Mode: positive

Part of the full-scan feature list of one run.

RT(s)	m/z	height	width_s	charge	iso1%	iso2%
1061	1113.678	2.1e1	6	-	-	-
1061	870.708	5.9e1	11	-	-	-
1061	630.541	5.3e1	7	-	-	-
1061	945.754	4.6e1	9	-	-	-
1061	530.805	3.5e1	5	-	-	-
1061	613.502	3.2e1	4	-	-	-
1061	573.471	2.8e1	6	-	-	-
1061	939.677	2.1e1	7	-	-	-
1062	809.804	6.4e1	11	-	-	-
1062	540.516	6.0e1	13	1	34	-
1062	700.612	4.4e1	9	-	-	-
1062	1013.735	4.3e1	11	-	-	-
1062	614.508	3.8e1	8	-	-	-
1062	643.539	3.4e1	5	-	-	-
1062	294.929	2.3e1	8	-	-	-
1062	493.413	1.1e1	5	-	-	-
1062	664.609	6.5e1	6	-	-	-
1062	596.564	6.4e1	7	-	-	-
1062	605.855	5.3e1	10	-	-	-
1062	672.590	4.9e1	10	-	-	-
1062	633.561	4.4e1	4	-	-	-
1062	1314.624	4.3e1	7	-	-	-
1062	659.568	3.5e1	5	-	-	-
1062	1421.662	3.0e1	7	-	-	-
1062	583.555	2.6e1	5	-	-	-
1062	499.855	1.8e1	6	-	-	-
1063	564.512	5.9e1	8	-	-	-
1063	549.473	3.7e1	8	-	-	-
1063	537.469	3.5e1	3	-	-	-
1063	562.495	6.1e1	6	-	-	-
1063	692.630	5.6e1	4	-	-	-
1063	877.765	5.6e1	6	-	-	-
1063	591.519	4.3e1	7	-	-	-
1063	548.484	4.3e1	3	-	-	-
1063	229.132	3.1e1	8	-	-	-
1063	558.457	2.9e1	5	-	-	-
1063	1008.689	1.3e1	6	-	-	-
1064	567.522	4.8e1	9	-	-	-
1064	401.916	4.7e1	6	-	-	-
1064	1278.589	3.6e1	7	-	-	-
1064	841.748	2.8e1	5	-	-	-
1064	1038.576	1.6e1	5	-	-	-
1064	922.449	1.4e1	3	-	-	-
1064	624.592	6.2e1	6	-	-	-
1064	644.565	5.4e1	13	-	-	-
1064	565.511	5.2e1	11	-	-	-
1064	441.279	4.6e1	7	-	-	-
1064	651.606	4.2e1	7	-	-	-
1064	705.645	4.2e1	6	-	-	-
1064	684.582	3.9e1	5	-	-	-
1064	1022.578	3.4e1	3	-	-	-
1064	575.496	3.3e1	4	-	-	-
1064	535.458	2.9e1	9	-	-	-
1065	666.624	5.7e1	4	-	-	-
1065	658.574	5.4e1	6	-	-	-
1065	532.449	3.4e1	4	-	-	-
1065	612.492	3.2e1	4	-	-	-
1065	1414.569	2.4e1	3	-	-	-
1065	542.526	2.3e1	5	-	-	-
1065	603.511	5.4e1	11	-	-	-
1065	640.580	5.0e1	4	-	-	-
1065	574.483	4.9e1	10	-	-	-
1065	628.536	4.6e1	10	-	-	-
1065	551.493	3.5e1	5	-	-	-
1065	587.475	3.4e1	5	-	-	-
1065	561.471	3.2e1	4	-	-	-
1065	508.444	2.9e1	11	-	-	-
1065	521.449	2.8e1	10	-	-	-
1065	227.954	1.7e1	4	-	-	-
1066	554.519	6.6e1	4	-	-	-
1066	660.594	5.6e1	3	-	-	-
1066	605.865	5.0e1	4	-	-	-
1066	537.869	4.7e1	6	-	-	-
1066	877.787	4.4e1	5	-	-	-
1066	617.546	3.9e1	4	-	-	-
1066	657.537	2.4e1	6	-	-	-
1066	595.550	5.7e1	7	-	-	-
1066	599.476	4.3e1	7	-	-	-
1066	548.480	3.8e1	2	-	-	-
1066	609.426	3.5e1	4	-	-	-
1066	615.523	3.3e1	4	-	-	-
1066	629.527	3.2e1	5	-	-	-
1066	498.464	2.8e1	5	-	-	-
1066	533.441	2.6e1	4	-	-	-
1067	552.515	6.3e1	2	-	-	-
1067	563.490	4.3e1	6	-	-	-
1067	496.451	2.5e1	8	-	-	-
1068	576.513	5.9e1	13	-	-	-
1068	689.606	3.5e1	5	-	-	-
1068	585.456	2.5e1	4	-	-	-
1069	102.513	5.7e1	2	-	-	-
1069	105.966	4.6e1	2	-	-	-
1069	395.796	2.5e1	3	-	-	-
1070	183.963	4.4e1	5	-	-	-
1070	137.968	5.1e1	3	-	-	-
1071	114.975	3.4e1	4	-	-	-
1071	130.012	3.2e1	9	-	-	-
1071	155.967	2.4e1	6	-	-	-
1071	325.811	2.3e1	3	-	-	-
1071	268.884	2.3e1	2	-	-	-
1072	283.899	3.0e1	5	-	-	-
1072	253.900	6.1e1	3	-	-	-
1072	158.005	5.3e1	6	-	-	-
1072	353.816	4.4e1	4	-	-	-
1072	458.710	3.7e1	4	-	-	-
1072	240.885	3.1e1	2	-	-	-
1072	124.963	2.9e1	6	-	-	-
1072	272.873	2.7e1	4	-	-	-
1072	446.687	2.7e1	7	-	-	-
1072	244.882	2.1e1	4	-	-	-
1072	423.751	2.1e1	4	-	-	-
1072	199.988	2.0e1	3	-	-	-
1073	425.741	5.6e1	4	-	-	-
1073	396.721	4.8e1	3	-	-	-
1073	342.798	3.2e1	6	-	-	-
1073	301.875	1.9e1	9	-	-	-
1073	211.888	1.4e1	3	-	-	-
1073	559.615	1.4e1	2	-	-	-
1073	343.791	1.2e1	6	-	-	-
1073	312.801	3.8e1	3	-	-	-
1073	217.859	3.1e1	5	-	-	-
1073	133.930	2.1e1	5	-	-	-
1073	360.780	1.6e1	3	-	-	-
1073	348.768	1.5e1	3	-	-	-
1074	126.969	3.1e1	9	-	-	-
1074	112.964	5.7e1	4	-	-	-
1074	434.697	2.7e1	3	-	-	-
1075	420.758	4.0e1	3	-	-	-
1075	262.850	2.5e1	6	-	-	-
1075	117.939	2.3e1	5	-	-	-
1075	163.990	1.8e1	8	-	-	-
1075	176.971	2.0e1	5	-	-	-
1076	169.980	6.2e1	7	-	-	-
1076	143.045	1.6e1	9	-	-	-
1076	259.879	5.2e1	5	-	-	-
1076	156.968	5.0e1	7	-	-	-
1076	149.960	4.9e1	6	-	-	-
1076	125.970	2.0e1	4	-	-	-
1076	160.967	1.1e1	4	-	-	-
1077	147.972	5.9e1	5	-	-	-
1077	408.768	5.4e1	7	-	-	-
1077	275.880	5.7e1	7	-	-	-
1077	287.882	5.5e1	5	1	22	-
1078	159.968	6.3e1	22	-	-	-
1078	137.985	2.6e1	6	-	-	-
1078	127.460	1.6e1	8	-	-	-
1078	148.470	1.4e1	8	-	-	-
1078	171.992	6.2e1	15	-	-	-
1078	102.020	2.6e1	8	-	-	-
1078	350.852	2.3e1	6	-	-	-
1078	260.863	1.8e1	8	-	-	-
1078	153.952	1.6e1	2	-	-	-
1079	156.971	4.1e1	6	-	-	-
1079	183.985	2.5e1	6	-	-	-
1079	146.983	2.2e1	5	-	-	-
1079	109.025	2.0e1	8	-	-	-
1079	136.466	1.7e1	10	-	-	-
1079	572.642	1.3e1	3	-	-	-
1079	112.965	4.9e1	3	-	-	-
1079	185.962	4.7e1	5	-	-	-
1079	110.523	3.0e1	10	-	-	-
1079	124.959	1.2e1	3	-	-	-
1079	186.421	1.0e1	4	-	-	-
1080	131.973	2.3e1	20	-	-	-
1080	230.879	1.9e1	5	-	-	-
1080	133.976	1.8e1	9	-	-	-
1080	573.660	1.3e1	5	-	-	-
1080	147.969	6.2e1	13	-	-	-
1080	131.978	2.2e1	9	-	-	-
1080	103.961	1.2e1	4	-	-	-
1080	173.946	1.1e1	5	-	-	-
1081	206.426	1.5e1	6	-	-	-
1081	426.823	1.2e1	4	-	-	-
1081	385.809	2.5e1	4	-	-	-
1081	213.886	1.4e1	5	-	-	-
1081	134.476	1.3e1	8	-	-	-
1082	112.962	4.8e1	3	-	-	-
1082	455.739	2.7e1	7	-	-	-
1082	603.598	1.5e1	5	-	-	-
1082	256.884	2.2e1	3	-	-	-
1082	133.972	1.5e1	4	-	-	-
1083	125.473	2.1e1	10	-	-	-
1083	334.860	5.9e1	10	-	-	-
1083	100.512	2.0e1	6	-	-	-
1083	415.736	1.5e1	6	-	-	-
1084	112.966	5.5e1	3	-	-	-
1084	145.935	3.5e1	6	-	-	-
1084	140.959	2.2e1	9	-	-	-
1084	236.938	1.7e1	3	-	-	-
1085	122.970	1.1e1	6	-	-	-
1085	410.752	2.9e1	9	-	-	-
1085	156.971	2.6e1	9	-	-	-
1085	131.934	1.8e1	4	-	-	-
1085	129.953	1.5e1	3	-	-	-
1085	102.021	1.3e1	4	-	-	-
1086	112.962	4.5e1	4	-	-	-
1086	293.833	3.8e1	3	-	-	-
1086	385.808	2.3e1	6	-	-	-
1087	130.015	1.4e1	3	-	-	-
1087	241.875	3.5e1	4	-	-	-
